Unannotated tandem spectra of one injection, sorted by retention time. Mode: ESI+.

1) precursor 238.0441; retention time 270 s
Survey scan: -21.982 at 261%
'46.064' '500'
'56.053' '999'
'56.965' '999'
'59.053' '500'
'74.025' '999'
'81.048' '500'
'87.053' '500'
'89.959' '500'
'94.070' '999'
'96.990' '500'
'98.977' '999'
'106.959' '500'
'108.019' '500'
'110.033' '500'
'123.066' '500'
'125.089' '500'
'126.061' '500'
'128.071' '500'
'152.934' '999'
'156.043' '500'
'164.907' '500'
'196.927' '999'

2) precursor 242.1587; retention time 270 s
'54.985' '50'
'71.954' '33'
'83.062' '33'
'98.977' '999'
'99.982' '248'
'101.009' '33'
'111.006' '33'
'124.024' '33'
'141.044' '50'

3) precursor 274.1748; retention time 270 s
'69.040' '110'
'71.051' '999'
'71.934' '110'
'81.047' '110'
'82.064' '219'
'83.000' '329'
'83.978' '110'
'85.028' '329'
'86.100' '329'
'97.067' '219'
'98.977' '647'
'99.981' '219'
'101.008' '219'
'101.950' '110'
'106.028' '110'
'111.009' '329'
'124.052' '438'
'142.069' '219'
'153.080' '219'
'168.093' '548'
'214.097' '438'
'233.098' '219'

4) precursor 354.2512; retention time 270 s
'71.050' '200'
'72.085' '400'
'98.978' '400'
'120.082' '400'
'127.060' '200'
'144.071' '400'
'156.091' '200'
'166.093' '200'
'168.093' '200'
'182.078' '200'
'183.983' '200'
'189.009' '200'
'190.023' '200'
'196.084' '200'
'198.984' '200'
'199.992' '400'
'204.033' '200'
'228.041' '400'
'285.903' '400'
'313.077' '599'
'328.040' '400'
'354.252' '999'

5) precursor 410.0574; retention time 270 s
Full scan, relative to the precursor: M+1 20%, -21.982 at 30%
'204.043' '44'
'214.963' '230'
'252.061' '146'
'328.050' '999'
'346.066' '59'
'350.014' '44'
'410.060' '44'

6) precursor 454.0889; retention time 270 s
'94.883' '200'
'128.906' '200'
'131.154' '200'
'132.104' '200'
'158.005' '200'
'214.961' '200'
'228.206' '200'
'231.973' '200'
'236.094' '200'
'238.113' '200'
'245.013' '200'
'247.802' '200'
'248.008' '200'
'248.125' '200'
'272.746' '200'
'294.056' '200'
'306.727' '200'
'311.104' '200'
'312.086' '200'
'314.030' '200'
'328.058' '999'
'346.063' '400'

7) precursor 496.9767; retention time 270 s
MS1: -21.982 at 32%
'89.083' '123'
'95.924' '123'
'111.092' '123'
'124.841' '123'
'151.059' '123'
'164.916' '123'
'182.879' '123'
'189.133' '123'
'190.194' '245'
'239.125' '123'
'256.975' '999'
'274.990' '123'
'295.031' '123'
'301.340' '123'
'305.964' '123'
'312.071' '123'
'314.038' '368'
'316.813' '123'
'338.983' '368'
'393.031' '245'
'414.978' '792'
'456.053' '245'

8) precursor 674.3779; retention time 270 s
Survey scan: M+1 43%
'60.091' '333'
'155.062' '333'
'161.858' '333'
'232.751' '333'
'256.980' '333'
'338.978' '333'
'355.213' '666'
'389.692' '333'
'414.955' '666'
'428.464' '666'
'433.748' '333'
'435.023' '333'
'452.055' '333'
'458.256' '666'
'470.274' '999'
'476.868' '333'
'497.181' '333'
'524.483' '333'
'531.254' '333'
'546.778' '333'
'559.313' '999'
'610.533' '333'

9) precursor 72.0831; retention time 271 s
'41.030' '333'
'42.037' '999'
'43.044' '333'
'44.050' '285'
'47.757' '333'
'47.989' '285'
'51.440' '333'
'51.666' '333'
'52.046' '285'
'53.333' '333'
'53.948' '285'
'55.959' '666'
'57.060' '333'
'57.766' '285'
'57.872' '285'
'58.602' '285'
'59.244' '285'
'59.492' '285'
'59.980' '285'
'60.239' '285'
'60.393' '285'
'60.797' '285'

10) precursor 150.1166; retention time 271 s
'44.980' '34'
'56.051' '626'
'61.012' '999'
'74.025' '110'
'87.028' '59'

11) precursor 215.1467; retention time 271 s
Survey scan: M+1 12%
'56.050' '34'
'70.066' '999'
'98.977' '125'
'154.939' '94'

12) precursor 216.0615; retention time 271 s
'48.060' '46'
'54.987' '46'
'68.048' '46'
'70.066' '999'
'70.932' '46'
'71.071' '958'
'72.083' '92'
'72.935' '46'
'84.961' '46'
'86.101' '46'
'95.061' '46'
'98.977' '411'
'99.983' '92'
'112.926' '46'
'116.070' '46'
'118.088' '46'
'119.883' '46'
'127.085' '46'
'154.941' '138'
'170.063' '46'
'172.070' '46'
'194.854' '46'

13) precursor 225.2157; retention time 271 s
'44.049' '51'
'70.067' '101'
'80.037' '51'
'81.070' '51'
'83.001' '895'
'84.084' '101'
'84.952' '51'
'95.051' '51'
'96.081' '203'
'98.065' '51'
'98.980' '51'
'101.009' '999'
'101.952' '152'
'105.033' '101'
'105.951' '51'
'106.964' '101'
'111.006' '927'
'113.005' '51'
'116.921' '51'
'119.026' '101'
'124.029' '325'
'139.010' '51'

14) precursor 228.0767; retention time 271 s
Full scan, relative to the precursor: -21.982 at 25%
'56.968' '159'
'58.963' '53'
'70.062' '53'
'72.962' '106'
'78.986' '53'
'83.000' '212'
'85.000' '53'
'86.064' '53'
'93.059' '53'
'98.977' '106'
'101.010' '159'
'103.006' '106'
'111.009' '106'
'138.042' '106'
'154.071' '106'
'164.063' '106'
'182.065' '106'
'183.077' '106'
'184.048' '106'
'186.026' '159'
'210.071' '106'
'228.075' '999'

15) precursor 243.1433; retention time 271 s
'54.989' '80'
'69.068' '80'
'84.044' '80'
'86.102' '80'
'87.976' '80'
'97.992' '80'
'98.977' '535'
'99.981' '80'
'100.974' '999'
'101.867' '80'
'102.970' '159'
'104.117' '80'
'105.945' '80'
'112.012' '80'
'128.966' '80'
'135.080' '80'
'142.047' '159'
'144.976' '80'
'156.021' '80'
'194.097' '80'
'228.092' '80'
'229.031' '80'

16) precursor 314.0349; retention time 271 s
'56.968' '134'
'60.083' '134'
'72.083' '134'
'86.102' '134'
'89.048' '134'
'97.992' '134'
'98.981' '401'
'104.117' '267'
'125.006' '134'
'154.939' '134'
'160.024' '134'
'165.067' '134'
'172.055' '134'
'173.809' '134'
'182.964' '134'
'184.078' '999'
'184.943' '267'
'196.949' '134'
'199.996' '134'
'200.977' '401'
'214.965' '535'
'256.971' '267'

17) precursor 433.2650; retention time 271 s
'45.032' '250'
'62.088' '250'
'86.098' '500'
'97.072' '250'
'100.921' '250'
'104.060' '250'
'110.072' '250'
'129.110' '250'
'130.088' '250'
'147.123' '750'
'151.864' '250'
'183.061' '250'
'186.047' '250'
'214.951' '250'
'224.089' '250'
'229.101' '250'
'244.024' '750'
'256.966' '750'
'260.196' '500'
'286.029' '750'
'332.054' '500'
'433.269' '999'

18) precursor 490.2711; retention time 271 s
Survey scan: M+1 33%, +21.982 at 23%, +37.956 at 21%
'72.080' '999'
'86.098' '999'
'89.061' '999'
'115.073' '500'
'129.102' '500'
'132.105' '500'
'143.082' '500'
'171.116' '500'
'197.883' '500'
'229.999' '500'
'231.111' '999'
'234.900' '500'
'240.102' '500'
'242.162' '999'
'244.029' '500'
'249.122' '500'
'267.018' '500'
'286.024' '500'
'296.948' '500'
'332.036' '999'
'357.192' '999'
'427.999' '999'

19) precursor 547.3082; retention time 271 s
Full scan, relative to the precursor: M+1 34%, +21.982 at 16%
'123.090' '150'
'126.916' '150'
'127.087' '150'
'172.109' '150'
'176.924' '150'
'194.095' '300'
'212.109' '300'
'226.170' '300'
'253.285' '150'
'254.004' '150'
'254.169' '150'
'264.985' '150'
'265.173' '150'
'265.722' '150'
'283.184' '999'
'285.179' '150'
'311.190' '450'
'354.228' '599'
'382.230' '599'
'418.159' '300'
'529.289' '300'
'547.304' '450'

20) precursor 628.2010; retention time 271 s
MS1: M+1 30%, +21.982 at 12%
'83.096' '500'
'148.942' '500'
'169.020' '500'
'180.821' '500'
'209.820' '500'
'274.897' '500'
'283.186' '999'
'311.178' '999'
'324.253' '500'
'329.707' '500'
'339.180' '500'
'354.228' '999'
'382.238' '500'
'409.104' '500'
'410.214' '500'
'467.787' '500'
'470.061' '500'
'486.051' '999'
'490.075' '500'
'493.849' '500'
'501.908' '500'
'522.030' '500'

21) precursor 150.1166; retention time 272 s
'44.980' '33'
'56.052' '625'
'61.013' '999'
'74.026' '80'
'87.031' '62'
'104.056' '37'

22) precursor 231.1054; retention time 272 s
'56.051' '827'
'56.965' '138'
'61.013' '834'
'65.964' '138'
'70.066' '69'
'74.064' '69'
'77.037' '69'
'83.062' '69'
'84.045' '999'
'85.035' '138'
'87.028' '206'
'98.977' '601'
'99.982' '138'
'101.075' '69'
'102.056' '206'
'104.060' '69'
'108.011' '69'
'118.020' '69'
'130.059' '275'
'133.037' '138'
'150.816' '138'
'213.996' '138'

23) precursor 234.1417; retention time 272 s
'55.058' '211'
'57.036' '105'
'58.983' '105'
'60.080' '105'
'65.038' '105'
'72.942' '105'
'83.048' '316'
'84.045' '316'
'85.025' '105'
'89.028' '105'
'93.039' '105'
'98.976' '316'
'101.063' '211'
'102.972' '316'
'111.048' '527'
'112.009' '105'
'113.058' '105'
'123.060' '316'
'128.039' '211'
'155.076' '999'
'161.071' '211'
'173.085' '316'

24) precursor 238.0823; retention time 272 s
'46.067' '333'
'56.047' '333'
'56.967' '666'
'57.073' '333'
'59.041' '333'
'74.026' '666'
'79.057' '333'
'84.046' '333'
'87.044' '333'
'98.974' '333'
'101.061' '333'
'106.973' '333'
'110.065' '333'
'112.082' '333'
'114.945' '333'
'123.035' '333'
'125.076' '999'
'126.057' '999'
'128.038' '333'
'132.080' '333'
'155.963' '333'
'174.082' '999'

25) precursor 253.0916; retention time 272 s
'41.970' '105'
'55.053' '210'
'56.965' '999'
'67.962' '105'
'82.042' '105'
'83.978' '105'
'85.027' '105'
'89.015' '105'
'91.067' '105'
'97.992' '105'
'98.093' '105'
'98.976' '210'
'100.988' '105'
'109.843' '105'
'110.067' '210'
'123.046' '105'
'124.040' '105'
'125.047' '105'
'135.940' '105'
'140.047' '105'
'170.054' '315'
'171.061' '210'

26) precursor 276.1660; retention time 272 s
'56.965' '181'
'60.049' '181'
'86.097' '999'
'98.977' '362'
'102.960' '90'
'106.055' '90'
'112.922' '90'
'115.008' '90'
'126.070' '90'
'130.055' '90'
'132.078' '90'
'138.879' '90'
'143.119' '90'
'147.080' '90'
'150.980' '90'
'154.048' '90'
'155.085' '90'
'170.055' '90'
'171.969' '90'
'189.119' '90'
'194.033' '90'
'216.096' '181'

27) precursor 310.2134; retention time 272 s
'44.050' '200'
'45.046' '200'
'48.961' '200'
'56.966' '200'
'57.073' '200'
'72.028' '200'
'78.984' '200'
'86.101' '400'
'98.978' '599'
'101.068' '400'
'152.080' '400'
'170.052' '999'
'171.070' '400'
'173.224' '400'
'180.069' '599'
'184.006' '400'
'188.066' '400'
'189.061' '400'
'198.083' '400'
'240.108' '400'
'249.051' '400'
'310.209' '400'

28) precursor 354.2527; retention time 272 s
'60.931' '400'
'72.089' '200'
'72.878' '200'
'84.082' '200'
'86.096' '200'
'98.974' '200'
'121.920' '200'
'126.129' '200'
'128.058' '599'
'129.049' '200'
'136.078' '200'
'137.080' '200'
'152.098' '200'
'156.082' '200'
'156.900' '200'
'168.078' '200'
'170.055' '200'
'182.089' '400'
'199.984' '400'
'328.050' '400'
'340.932' '400'
'354.257' '999'

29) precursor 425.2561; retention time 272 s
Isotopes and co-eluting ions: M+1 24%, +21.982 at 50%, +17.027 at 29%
'70.070' '999'
'72.089' '250'
'86.100' '250'
'89.057' '250'
'116.075' '250'
'131.103' '250'
'171.028' '250'
'177.136' '250'
'192.887' '250'
'197.138' '500'
'211.156' '500'
'213.135' '749'
'215.134' '250'
'227.831' '250'
'261.156' '250'
'265.001' '250'
'267.071' '250'
'289.027' '250'
'321.025' '500'
'332.072' '500'
'339.113' '500'
'384.144' '500'

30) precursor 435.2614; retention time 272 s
'44.048' '250'
'54.023' '250'
'57.035' '250'
'74.065' '500'
'99.945' '250'
'104.110' '250'
'114.061' '250'
'145.096' '250'
'161.103' '250'
'169.201' '250'
'191.111' '999'
'192.178' '250'
'192.876' '250'
'197.109' '250'
'215.120' '250'
'236.086' '250'
'286.155' '999'
'315.080' '500'
'328.053' '500'
'373.091' '749'
'375.081' '500'
'391.106' '500'

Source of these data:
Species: Homo sapiens
Mass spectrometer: ABI Sciex 6600 TripleTOF
Study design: Untargeted metabolomics of MCF-7 breast cancer cells comparing control cells with YEATS4 knockdown cells. The study tests how this histone crotonylation reader affects fatty acid metabolism. Pooled QC samples were also run.
Strain: MCF-7
Material: breast cancer cells
Genotype: YEATS8 knockdown
This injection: sample source: MCF-7 cell
Project: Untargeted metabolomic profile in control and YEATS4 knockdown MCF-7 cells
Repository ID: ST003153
